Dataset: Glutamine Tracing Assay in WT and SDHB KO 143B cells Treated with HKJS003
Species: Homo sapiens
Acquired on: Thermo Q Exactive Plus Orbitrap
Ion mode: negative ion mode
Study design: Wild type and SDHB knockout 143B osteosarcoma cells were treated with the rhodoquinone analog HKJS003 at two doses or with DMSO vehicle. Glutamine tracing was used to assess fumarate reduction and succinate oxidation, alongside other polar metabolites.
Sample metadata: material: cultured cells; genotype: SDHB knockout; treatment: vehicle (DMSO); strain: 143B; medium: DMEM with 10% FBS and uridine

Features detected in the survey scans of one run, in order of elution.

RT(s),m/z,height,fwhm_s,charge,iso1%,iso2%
115,417.211,3.5e5,7,1,33,-
115,381.232,2.9e5,9,1,27,-
115,307.195,2.8e5,7,1,20,-
115,321.211,2.8e5,7,1,16,-
115,486.341,2.3e5,9,1,34,-
115,392.761,1.7e5,6,-,-,-
115,337.185,1.4e5,9,-,-,-
115,469.284,9.9e4,7,-,-,-
115,513.311,7.8e4,9,-,-,-
115,534.263,6.5e4,6,-,-,-
115,462.257,6.5e4,3,-,-,-
115,416.761,6.2e4,6,2,58,-
116,786.531,4.8e5,9,1,52,-
116,788.548,4.2e5,11,1,61,-
116,764.524,4.1e5,9,1,59,-
116,746.512,4.1e5,10,-,-,-
116,279.164,3.8e5,7,1,13,-
116,835.535,3.5e5,9,1,79,-
116,365.343,3.2e5,7,1,36,-
116,834.529,3.0e5,9,-,-,-
116,833.520,2.6e5,9,-,-,-
116,863.564,2.5e5,9,1,41,-
116,857.520,2.3e5,9,1,42,-
116,390.269,2.1e5,7,1,24,-
116,425.258,1.9e5,8,1,18,-
116,351.221,1.7e5,10,-,-,-
116,395.247,1.7e5,8,-,-,-
116,758.500,1.6e5,7,-,-,-
116,859.534,1.6e5,10,-,-,-
116,379.753,1.6e5,7,-,-,-
116,723.519,1.5e5,17,-,-,-
116,183.010,1.1e5,13,-,-,-
116,463.265,1.0e5,7,2,60,-
116,323.190,1.0e5,7,-,-,-
116,79.954,8.0e4,4,-,-,-
116,381.374,7.7e4,6,-,-,-
116,378.745,7.1e4,4,-,-,-
116,230.104,6.7e4,4,-,-,-
116,134.048,6.6e4,6,-,-,-
116,411.241,6.5e4,10,-,-,-
